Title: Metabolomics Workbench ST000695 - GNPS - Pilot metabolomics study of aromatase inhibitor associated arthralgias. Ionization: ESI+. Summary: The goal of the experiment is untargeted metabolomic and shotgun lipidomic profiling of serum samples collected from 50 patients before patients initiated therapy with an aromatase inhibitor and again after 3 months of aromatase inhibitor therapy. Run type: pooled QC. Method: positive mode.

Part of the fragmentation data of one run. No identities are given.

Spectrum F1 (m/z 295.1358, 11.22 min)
strong (>30%): 116.968 195.035 237.083
weak (<5%): 134.978 295.137

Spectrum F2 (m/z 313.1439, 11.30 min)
strong (>30%): 91.057 149.023
medium (5-30%): 62.981 65.043 123.118 205.084 205.095 296.189

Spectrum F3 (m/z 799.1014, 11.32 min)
strong (>30%): 217.017 411.047 605.075
medium (5-30%): 799.102
weak (<5%): 393.035 587.050 781.093

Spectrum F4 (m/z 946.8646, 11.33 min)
strong (>30%): 946.871
medium (5-30%): 577.521 647.590 649.599 673.610 675.622
weak (<5%): 547.473 575.495 645.579 648.581

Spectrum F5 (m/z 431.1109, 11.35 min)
strong (>30%): 195.036 237.084
medium (5-30%): 116.967 431.115
weak (<5%): 134.980

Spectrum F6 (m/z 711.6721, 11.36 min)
strong (>30%): 676.440 711.677
medium (5-30%): 59.063 370.361 411.049 694.450
weak (<5%): 628.271

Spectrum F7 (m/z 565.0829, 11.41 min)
strong (>30%): 371.054
medium (5-30%): 195.035 310.996 329.009 565.080
weak (<5%): 116.969 268.946 295.003 353.046

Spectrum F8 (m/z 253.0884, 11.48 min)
strong (>30%): 59.063 116.968 195.036
medium (5-30%): 253.089
weak (<5%): 88.937 114.952 134.978 152.990

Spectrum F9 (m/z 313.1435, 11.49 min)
strong (>30%): 91.055 149.023 205.084 313.141
medium (5-30%): 226.987 278.220 296.185 296.201
weak (<5%): 59.064 239.073

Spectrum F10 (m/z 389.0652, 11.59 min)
strong (>30%): 195.036
medium (5-30%): 116.968 371.054 389.065
weak (<5%): 134.978

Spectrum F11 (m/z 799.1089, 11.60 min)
strong (>30%): 217.018 411.046 605.075
medium (5-30%): 587.068 799.104
weak (<5%): 393.040

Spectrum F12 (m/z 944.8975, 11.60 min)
strong (>30%): 645.616 647.626 944.890
medium (5-30%): 575.502 601.523 623.577 647.664 671.628 673.635 927.875

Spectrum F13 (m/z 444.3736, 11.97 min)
strong (>30%): 59.063 250.177 315.176 427.303 444.379
medium (5-30%): 185.117 217.019 409.317 427.272 427.380

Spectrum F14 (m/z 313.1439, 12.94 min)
strong (>30%): 91.055 149.023
medium (5-30%): 105.030 205.086 226.988 296.195
weak (<5%): 59.063 62.984 65.040 239.071

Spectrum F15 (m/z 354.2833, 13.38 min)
strong (>30%): 103.076 337.223 354.282
medium (5-30%): 59.052 175.132 233.984 273.262 312.974 319.267 337.294

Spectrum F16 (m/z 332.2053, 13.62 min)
strong (>30%): 149.059
medium (5-30%): 105.033 296.190 315.121 315.146 332.210
weak (<5%): 91.054 119.084 223.068 314.196

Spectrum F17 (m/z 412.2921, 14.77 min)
strong (>30%): 217.017 218.021
medium (5-30%): 232.983 250.995 293.006 311.014 352.040 395.266
weak (<5%): 310.977 371.162

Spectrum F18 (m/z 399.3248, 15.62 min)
strong (>30%): 338.962 399.325
medium (5-30%): 59.064 199.071 217.020 296.296 297.042 299.160 338.895 381.321

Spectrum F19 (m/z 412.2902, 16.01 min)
strong (>30%): 217.018 218.021
medium (5-30%): 232.982 293.006 311.013 352.038 395.264
weak (<5%): 175.134 250.995 310.982

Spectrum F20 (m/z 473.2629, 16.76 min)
strong (>30%): 195.036 237.083 279.092 473.268
medium (5-30%): 59.062 116.966
weak (<5%): 114.948 201.045

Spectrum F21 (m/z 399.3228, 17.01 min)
strong (>30%): 399.324
medium (5-30%): 59.063 173.097 199.072 217.018 256.965 299.161 338.963 381.313 382.367

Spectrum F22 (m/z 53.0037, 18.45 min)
strong (>30%): 53.005
